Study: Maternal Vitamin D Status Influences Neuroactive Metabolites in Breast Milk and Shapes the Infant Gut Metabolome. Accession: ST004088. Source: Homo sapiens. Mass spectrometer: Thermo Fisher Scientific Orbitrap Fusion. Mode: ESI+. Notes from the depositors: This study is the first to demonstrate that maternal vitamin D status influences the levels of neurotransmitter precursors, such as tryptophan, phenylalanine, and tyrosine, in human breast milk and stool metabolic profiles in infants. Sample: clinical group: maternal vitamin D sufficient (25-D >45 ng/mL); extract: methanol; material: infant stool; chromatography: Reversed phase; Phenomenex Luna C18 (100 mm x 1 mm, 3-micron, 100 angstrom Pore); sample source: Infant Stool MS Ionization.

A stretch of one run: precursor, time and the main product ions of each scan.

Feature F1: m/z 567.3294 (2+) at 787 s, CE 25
(1090.654 145), (1089.636 40), (894.231 34), (567.331 307), (525.289 35)
(459.282 35), (420.230 37), (419.227 58), (415.253 44), (375.202 103)
(371.229 108), (331.174 97), (327.202 121), (287.149 111), (284.178 48)
(283.175 233), (269.137 39), (243.123 156), (240.152 35), (239.149 241)
(221.138 67), (202.078 79), (199.097 69), (195.123 177), (177.112 326)
(175.096 34), (173.543 168), (157.086 43), (155.070 101), (151.097 44)
(137.060 48), (134.089 51), (133.086 1000), (131.070 48), (113.059 49)
(111.044 79)

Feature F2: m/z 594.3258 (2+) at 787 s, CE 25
(594.327 1000), (470.252 38), (469.247 159), (468.241 220), (467.237 65)
(356.071 29), (355.070 32), (346.174 118), (345.171 803), (344.169 852)
(343.165 409), (229.155 33)

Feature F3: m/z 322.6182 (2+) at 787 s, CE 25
(513.252 247), (397.085 877), (367.150 267), (259.895 230), (221.928 224)
(202.078 565), (194.020 249), (182.081 719), (173.548 491), (164.070 310)
(153.354 255), (138.583 234), (138.016 253), (136.604 259), (132.895 248)
(125.083 930), (124.076 1000), (103.139 260)

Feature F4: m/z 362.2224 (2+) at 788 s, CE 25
(705.114 98), (345.143 126), (333.144 139), (273.122 123), (232.824 95)
(228.746 102), (202.078 273), (199.125 161), (177.112 342), (173.548 309)
(173.539 211), (160.739 86), (155.099 135), (153.215 93), (135.438 91)
(133.086 927), (124.080 188), (110.530 94), (108.482 81), (102.067 202)
(100.729 79), (97.934 86), (95.066 81), (94.307 93), (93.464 100)
(89.060 1000)

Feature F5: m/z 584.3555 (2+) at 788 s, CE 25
(900.299 130), (853.241 108), (846.324 127), (702.420 103), (576.847 126)
(576.346 617), (575.844 770), (568.334 198), (567.832 491), (567.331 529)
(554.332 100), (545.321 177), (509.767 97), (460.318 92), (375.202 94)
(371.229 180), (361.606 86), (327.202 150), (321.571 89), (287.843 104)
(283.175 151), (243.122 117), (239.149 368), (202.078 240), (195.123 257)
(177.112 302), (173.541 85), (164.064 84), (152.540 76), (151.192 74)
(150.927 87), (133.086 1000), (131.070 79), (125.373 72), (125.060 80)
(110.910 66)

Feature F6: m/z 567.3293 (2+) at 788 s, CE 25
(1091.650 83), (1090.660 153), (1089.631 50), (957.541 46), (719.410 41)
(569.238 55), (567.331 153), (545.818 50), (514.302 45), (459.282 51)
(415.255 62), (375.202 108), (371.227 80), (365.251 40), (332.178 46)
(331.175 112), (327.202 132), (287.149 139), (283.175 185), (243.123 104)
(240.152 40), (239.149 186), (221.139 53), (202.078 62), (199.096 84)
(195.123 182), (177.112 378), (175.097 40), (173.543 139), (155.070 87)
(151.096 45), (137.060 57), (134.089 113), (133.086 1000), (131.070 64)
(111.044 53)

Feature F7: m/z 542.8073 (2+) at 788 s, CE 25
(1043.069 148), (984.989 148), (936.514 203), (935.509 264), (892.482 146)
(891.477 190), (847.457 240), (799.398 156), (782.772 129), (535.298 243)
(534.799 743), (534.296 1000), (525.364 145), (524.811 207), (393.213 139)
(349.184 215), (315.415 124), (261.131 242), (237.477 121), (217.105 164)
(202.078 281), (180.102 122), (173.543 124), (165.278 112), (159.308 113)
(150.938 197), (150.931 160), (139.204 97), (133.086 255), (115.959 110)
(103.145 74)

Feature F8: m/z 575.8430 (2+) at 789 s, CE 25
(1110.703 94), (639.044 105), (621.299 95), (583.561 92), (575.845 248)
(568.340 98), (567.836 493), (567.331 392), (558.470 93), (545.317 103)
(375.201 151), (371.227 94), (331.176 141), (314.684 89), (287.150 98)
(283.175 112), (259.297 84), (239.149 109), (220.040 78), (202.571 76)
(202.078 254), (195.123 154), (181.373 79), (177.112 272), (174.697 71)
(173.547 121), (160.657 74), (155.070 84), (154.017 81), (150.937 83)
(150.931 108), (150.912 89), (146.617 72), (137.435 90), (133.086 1000)
(111.044 80)

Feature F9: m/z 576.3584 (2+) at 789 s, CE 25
(1107.657 289), (1106.654 592), (1090.631 220), (1089.626 245), (1013.744 81)
(728.544 82), (576.350 100), (567.837 436), (567.331 753), (545.822 90)
(545.319 205), (410.860 72), (404.232 97), (384.300 68), (375.202 88)
(331.176 123), (300.307 80), (287.148 104), (283.176 227), (243.123 113)
(239.149 283), (204.604 67), (202.078 159), (195.123 172), (191.006 72)
(184.060 65), (177.112 430), (176.139 68), (173.546 138), (164.585 69)
(155.071 79), (147.334 57), (142.362 66), (137.059 113), (133.086 1000)
(131.070 60)

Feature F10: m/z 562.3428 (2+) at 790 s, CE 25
(1099.897 58), (562.345 154), (554.836 217), (554.333 631), (553.831 804)
(551.288 57), (546.322 247), (545.820 995), (545.319 1000), (523.807 76)
(523.306 160), (437.179 168), (397.085 86), (375.202 112), (371.228 110)
(370.043 54), (331.176 94), (327.202 141), (287.150 76), (283.177 96)
(243.122 131), (239.149 211), (220.470 57), (202.078 125), (199.097 103)
(195.122 172), (183.958 47), (182.487 46), (177.112 259), (173.547 284)
(167.247 45), (155.070 91), (151.096 94), (133.086 920), (129.635 38)
(117.361 39)

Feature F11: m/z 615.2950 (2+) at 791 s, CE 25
(615.295 257), (316.152 120), (315.149 1000), (302.158 38), (301.155 231)
(270.091 72), (176.049 75), (124.076 31)

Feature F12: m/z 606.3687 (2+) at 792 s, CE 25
(1008.068 137), (779.204 131), (701.581 115), (606.374 173), (598.859 130)
(598.361 594), (597.858 895), (589.848 404), (589.345 404), (482.229 167)
(444.261 107), (312.441 110), (287.148 123), (283.175 163), (252.511 115)
(227.502 98), (202.078 297), (201.029 90), (195.123 169), (188.026 100)
(184.407 83), (182.154 84), (177.112 463), (173.550 239), (173.542 303)
(141.449 81), (139.804 90), (133.086 1000), (131.070 100), (128.676 76)
(127.444 76), (123.636 76), (122.179 80)

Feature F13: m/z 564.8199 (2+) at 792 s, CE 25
(979.535 236), (954.370 109), (935.507 120), (828.217 123), (609.313 112)
(560.281 100), (557.714 98), (557.310 172), (556.810 730), (556.309 1000)
(439.193 137), (437.235 154), (393.209 167), (307.264 94), (305.158 122)
(261.131 183), (242.581 91), (217.105 128), (202.078 222), (173.768 81)
(173.549 87), (173.542 84), (172.617 87), (171.623 86), (156.048 84)
(150.935 102), (150.923 92), (150.914 68), (141.205 73), (134.769 72)
(133.086 355), (115.109 60), (113.059 72), (111.044 70), (107.203 73)

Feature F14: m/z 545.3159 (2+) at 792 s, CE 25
(957.546 34), (914.529 36), (913.520 35), (869.496 49), (825.471 39)
(545.319 453), (501.294 33), (426.247 42), (419.229 55), (415.255 41)
(375.202 50), (371.229 83), (331.175 111), (327.202 79), (316.182 32)
(287.149 113), (283.176 178), (272.155 43), (250.141 39), (243.123 93)
(239.149 222), (221.139 60), (202.078 50), (199.096 87), (195.123 207)
(177.112 369), (175.096 53), (173.544 131), (155.070 111), (151.096 75)
(137.060 65), (134.089 87), (133.086 1000), (131.070 71), (113.060 67)
(111.044 88)

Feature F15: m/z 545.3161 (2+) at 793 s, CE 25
(547.327 51), (546.824 64), (545.319 363), (523.807 66), (523.305 40)
(419.229 83), (415.254 75), (382.221 47), (375.202 64), (371.228 128)
(338.193 41), (332.178 44), (331.176 99), (327.202 129), (316.180 50)
(294.168 59), (287.149 136), (283.175 158), (243.123 142), (239.149 177)
(221.139 68), (202.078 76), (200.100 39), (199.097 84), (195.123 151)
(178.115 48), (177.112 338), (175.096 88), (157.086 40), (155.070 95)
(151.096 71), (137.060 47), (134.089 90), (133.086 1000), (131.070 50)
(111.044 74)

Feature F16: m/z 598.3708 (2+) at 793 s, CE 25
(1065.731 94), (669.300 89), (590.355 158), (589.856 294), (589.343 586)
(567.333 127), (469.844 100), (381.601 97), (371.228 130), (360.211 93)
(330.392 95), (320.186 98), (306.222 98), (287.150 140), (283.175 157)
(281.826 100), (243.123 123), (239.148 159), (234.135 90), (229.327 79)
(221.139 147), (218.443 77), (218.172 88), (202.078 247), (195.122 195)
(177.112 392), (155.354 70), (155.070 193), (150.934 103), (146.326 72)
(133.086 1000), (117.504 70), (110.995 60)

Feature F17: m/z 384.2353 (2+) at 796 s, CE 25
(637.836 188), (369.796 179), (366.727 182), (243.653 165), (221.139 186)
(216.496 148), (202.078 465), (199.125 367), (185.197 171), (177.112 518)
(173.546 434), (157.313 151), (157.012 148), (155.099 342), (147.936 147)
(133.086 1000), (130.129 107), (129.055 173), (127.771 127), (127.112 169)
(124.080 136), (116.255 121), (114.092 110), (111.494 115), (106.166 115)
(102.068 180), (101.838 103), (100.238 110), (94.929 88), (94.105 96)
(90.248 102), (89.060 938)

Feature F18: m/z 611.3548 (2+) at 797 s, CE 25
(1202.668 65), (807.110 58), (761.859 66), (617.205 78), (543.136 60)
(522.061 51), (449.219 60), (419.226 75), (375.202 69), (371.230 103)
(331.175 143), (327.202 213), (322.688 51), (287.149 90), (283.175 245)
(243.123 98), (239.149 202), (229.631 50), (227.552 50), (227.043 58)
(221.138 94), (208.124 49), (202.078 148), (195.123 204), (193.306 49)
(177.112 380), (175.548 50), (175.096 53), (174.060 47), (156.074 49)
(155.070 100), (134.089 57), (133.243 44), (133.086 1000), (113.060 52)
(111.044 69)

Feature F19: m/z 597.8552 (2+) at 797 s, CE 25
(1151.690 379), (1150.682 573), (1133.654 320), (909.907 105), (597.857 369)
(590.354 159), (589.852 788), (589.346 528), (567.330 195), (557.611 123)
(506.200 113), (461.282 127), (344.677 95), (303.798 106), (287.151 152)
(283.175 138), (270.575 107), (243.122 145), (239.149 160), (206.149 117)
(202.078 276), (195.122 83), (181.594 98), (177.112 330), (173.550 90)
(173.543 177), (155.070 154), (153.814 93), (152.674 104), (151.127 92)
(150.339 76), (147.936 89), (134.089 104), (133.086 1000), (122.122 74)
(111.044 90)

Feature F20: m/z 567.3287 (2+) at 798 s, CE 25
(957.555 50), (913.523 88), (567.332 609), (523.807 60), (459.282 42)
(419.229 40), (415.254 72), (375.202 109), (371.228 74), (331.176 92)
(327.202 165), (316.182 40), (305.160 38), (287.149 122), (283.176 185)
(243.123 135), (239.149 210), (221.138 40), (211.968 39), (202.078 70)
(201.112 45), (199.097 53), (195.123 211), (177.112 403), (175.096 57)
(173.550 86), (173.541 82), (157.085 44), (155.070 102), (151.096 64)
(137.059 57), (134.089 78), (133.086 1000), (131.070 58), (113.060 47)
(111.044 74)

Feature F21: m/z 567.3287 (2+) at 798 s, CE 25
(1002.585 49), (957.549 52), (869.495 48), (569.291 43), (569.241 75)
(568.840 66), (567.331 219), (545.817 41), (523.307 50), (470.775 38)
(415.254 107), (375.202 56), (371.228 91), (331.176 87), (327.202 115)
(316.180 50), (287.149 143), (283.175 168), (243.123 79), (239.149 201)
(221.138 57), (202.078 68), (199.096 58), (195.123 130), (177.112 344)
(175.096 53), (173.551 69), (173.543 115), (155.070 73), (151.096 46)
(137.060 70), (134.089 97), (133.086 1000), (131.070 51), (113.060 61)
(111.044 91)

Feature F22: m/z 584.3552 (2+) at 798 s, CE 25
(809.232 54), (644.799 54), (584.356 98), (576.849 222), (576.346 379)
(575.845 1000), (568.841 54), (568.333 114), (567.833 232), (567.331 816)
(558.321 55), (523.304 75), (444.115 41), (375.200 46), (352.291 54)
(331.175 77), (328.698 55), (327.202 119), (313.627 46), (297.022 45)
(287.149 168), (283.176 137), (283.159 42), (243.123 87), (239.149 141)
(226.406 42), (220.565 39), (202.078 100), (199.096 58), (195.123 168)
(178.097 42), (177.112 261), (173.547 56), (162.821 39), (155.070 56)
(133.086 640)

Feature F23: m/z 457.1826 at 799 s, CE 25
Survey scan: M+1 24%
(457.183 55), (333.102 129), (332.099 1000), (314.088 64), (164.071 123)

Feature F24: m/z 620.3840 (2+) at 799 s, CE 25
(1213.985 102), (1201.797 95), (1180.599 112), (614.726 102), (612.373 109)
(611.866 306), (611.358 515), (602.140 121), (589.303 302), (434.823 112)
(419.227 149), (417.131 94), (375.203 150), (373.177 102), (287.148 229)
(283.175 105), (265.124 87), (239.149 123), (202.078 252), (195.123 117)
(177.112 395), (175.097 93), (173.543 486), (173.148 83), (162.549 81)
(150.067 78), (138.869 74), (133.086 1000), (131.129 61), (124.457 66)

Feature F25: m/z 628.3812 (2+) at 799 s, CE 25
(1169.075 89), (803.530 92), (742.233 78), (669.039 74), (628.385 247)
(620.874 112), (620.375 287), (619.871 1000), (612.361 118), (611.857 210)
(611.358 710), (581.281 95), (537.229 139), (536.221 91), (429.148 96)
(414.157 136), (413.153 707), (375.243 84), (331.175 159), (327.201 107)
(283.175 254), (243.123 77), (239.149 206), (218.182 70), (202.078 165)
(197.355 78), (195.123 204), (177.112 342), (175.096 71), (173.542 73)
(163.040 71), (155.070 87), (150.940 67), (150.934 112), (138.091 132)
(133.086 788)

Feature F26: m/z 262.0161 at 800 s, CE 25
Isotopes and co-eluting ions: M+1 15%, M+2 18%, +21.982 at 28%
(202.078 265), (196.989 148), (194.003 168), (192.995 1000), (178.979 189)
(166.008 205), (79.076 123)

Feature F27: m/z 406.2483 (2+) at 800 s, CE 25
(509.009 136), (484.775 139), (435.899 152), (363.247 118), (331.630 151)
(323.123 157), (240.868 121), (221.139 272), (202.078 375), (199.125 347)
(198.726 117), (177.112 529), (173.542 152), (160.285 107), (155.099 122)
(150.951 107), (150.934 174), (150.444 109), (148.467 112), (146.790 103)
(146.094 125), (133.086 1000), (129.504 91), (108.959 80), (102.067 141)
(95.148 95), (91.457 70), (89.063 144), (89.060 815), (87.044 82)

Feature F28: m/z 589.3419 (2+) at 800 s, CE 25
(958.554 49), (957.546 63), (913.510 35), (769.659 43), (589.345 395)
(466.233 77), (465.226 182), (464.219 301), (421.235 53), (419.228 68)
(415.255 81), (388.266 35), (371.228 82), (334.321 32), (331.176 86)
(327.202 107), (287.149 100), (283.175 195), (249.926 34), (243.123 77)
(239.149 196), (228.127 34), (202.078 78), (199.097 102), (195.123 134)
(178.116 33), (177.112 337), (175.096 57), (173.547 182), (155.070 62)
(137.060 69), (134.089 65), (133.086 1000), (131.070 54), (113.060 35)
(111.044 66)

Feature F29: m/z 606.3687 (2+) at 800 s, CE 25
(1089.401 78), (1018.180 83), (719.842 85), (598.861 344), (598.359 763)
(597.858 1000), (590.346 153), (589.846 785), (589.345 801), (525.219 86)
(498.820 98), (458.549 95), (438.044 97), (383.144 91), (366.070 103)
(340.716 78), (336.835 81), (331.175 133), (327.203 122), (303.170 86)
(302.081 77), (283.176 198), (243.123 86), (239.149 208), (221.139 102)
(202.078 188), (195.123 176), (177.112 309), (175.097 86), (173.546 227)
(155.071 76), (151.097 75), (144.278 60), (137.059 81), (133.086 883)
(127.765 66)

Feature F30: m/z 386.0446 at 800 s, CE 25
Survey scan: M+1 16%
(359.428 298), (306.824 307), (237.993 371), (209.997 1000), (202.078 791)
(192.995 377), (150.941 332), (150.896 362), (149.880 283), (147.065 339)
(143.034 323), (133.086 375), (127.112 476), (89.060 419), (86.087 265)
(79.938 314)

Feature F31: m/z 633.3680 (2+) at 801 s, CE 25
(1204.299 82), (1148.595 97), (1050.852 82), (633.371 209), (509.214 96)
(463.253 78), (419.228 101), (415.253 102), (371.228 134), (327.201 243)
(317.087 70), (314.775 68), (287.149 101), (283.176 280), (243.122 97)
(239.149 234), (238.941 64), (237.094 73), (221.138 77), (202.078 179)
(195.123 126), (184.449 54), (182.916 51), (177.112 423), (173.546 135)
(172.371 51), (157.087 57), (155.070 66), (143.410 65), (135.324 56)
(134.089 63), (133.086 1000), (131.070 119), (127.993 57)

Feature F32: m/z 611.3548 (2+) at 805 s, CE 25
(1041.932 56), (826.674 50), (795.467 50), (718.209 58), (703.186 84)
(611.357 174), (557.961 57), (375.202 85), (371.227 79), (331.176 60)
(327.202 112), (287.149 77), (283.175 171), (277.273 45), (243.123 102)
(239.149 164), (221.138 100), (221.126 54), (202.078 157), (199.096 77)
(195.122 130), (183.589 48), (177.542 43), (177.112 295), (177.048 45)
(175.097 88), (173.545 93), (169.940 51), (162.720 42), (155.070 63)
(148.782 37), (137.060 99), (134.089 57), (133.086 1000), (111.044 95)

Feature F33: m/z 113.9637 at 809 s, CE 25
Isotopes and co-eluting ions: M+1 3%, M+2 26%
(96.081 43), (95.016 41), (91.057 1000), (81.000 36), (80.034 144)
(79.054 47), (79.021 35), (73.047 119), (71.029 51), (69.070 43)

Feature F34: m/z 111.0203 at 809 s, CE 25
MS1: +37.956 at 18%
(108.958 78), (97.009 117), (96.009 54), (90.948 154), (88.004 438)
(87.004 1000), (77.999 293), (72.937 93)

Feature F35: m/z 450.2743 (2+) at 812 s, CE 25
(490.463 174), (472.051 184), (309.116 183), (257.819 155), (243.151 203)
(221.139 321), (215.204 178), (202.078 477), (201.386 140), (199.125 287)
(177.112 704), (173.545 250), (160.661 132), (133.086 1000), (132.751 122)
(124.081 170), (108.577 96), (107.909 89), (102.067 226), (100.965 99)
(99.035 90), (94.532 95)

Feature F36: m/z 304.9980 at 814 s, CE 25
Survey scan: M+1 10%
(279.344 112), (268.949 105), (254.022 89), (253.881 109), (235.014 149)
(214.940 94), (209.803 93), (202.179 91), (202.078 263), (188.069 84)
(136.884 87), (130.065 1000), (125.151 89), (79.979 86), (76.999 88)
(61.970 109)

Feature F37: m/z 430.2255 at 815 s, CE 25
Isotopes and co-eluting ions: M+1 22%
(430.226 1000), (413.273 222), (353.176 178), (332.259 313), (314.248 515)
(307.104 199), (285.222 229), (255.211 599), (238.761 171), (202.078 525)
(178.964 170), (133.086 180), (130.065 260), (67.995 159), (65.965 163)

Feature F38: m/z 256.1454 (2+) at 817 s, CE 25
(425.255 111), (424.251 164), (308.186 118), (282.170 200), (228.102 309)
(210.091 126), (202.078 201), (196.137 189), (195.636 535), (182.096 193)
(175.113 165), (174.612 433), (167.604 529), (162.112 771), (160.596 281)
(154.596 158), (147.588 353), (144.102 254), (135.117 132), (133.065 120)
(131.085 227), (130.086 105), (119.085 114), (117.070 152), (113.964 95)
(109.101 104), (107.085 169), (107.049 125), (105.070 103), (95.086 346)
(93.070 269), (91.054 106), (88.039 477), (85.028 1000), (81.070 121)
(79.054 214)

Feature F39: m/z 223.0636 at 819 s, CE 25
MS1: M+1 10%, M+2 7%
(223.064 427), (209.111 82), (202.078 250), (200.972 534), (182.962 104)
(177.956 326), (177.127 176), (176.071 114), (174.993 91), (159.969 340)
(159.946 125), (156.982 231), (155.975 490), (150.942 94), (150.936 136)
(149.023 119), (142.178 89), (141.958 716), (137.964 153), (132.959 239)
(131.974 119), (130.065 108), (113.964 1000)

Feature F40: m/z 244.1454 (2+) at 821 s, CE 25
(461.168 334), (315.035 372), (303.389 354), (261.694 304), (231.457 298)
(230.042 293), (228.187 317), (219.048 298), (202.078 928), (200.085 309)
(176.044 359), (173.548 543), (172.012 353), (162.112 1000), (155.604 514)
(150.258 283), (138.655 304), (135.164 302), (129.457 324), (127.021 311)
(95.475 351), (88.039 553), (85.029 757), (77.797 304), (75.351 316)
(72.941 314)
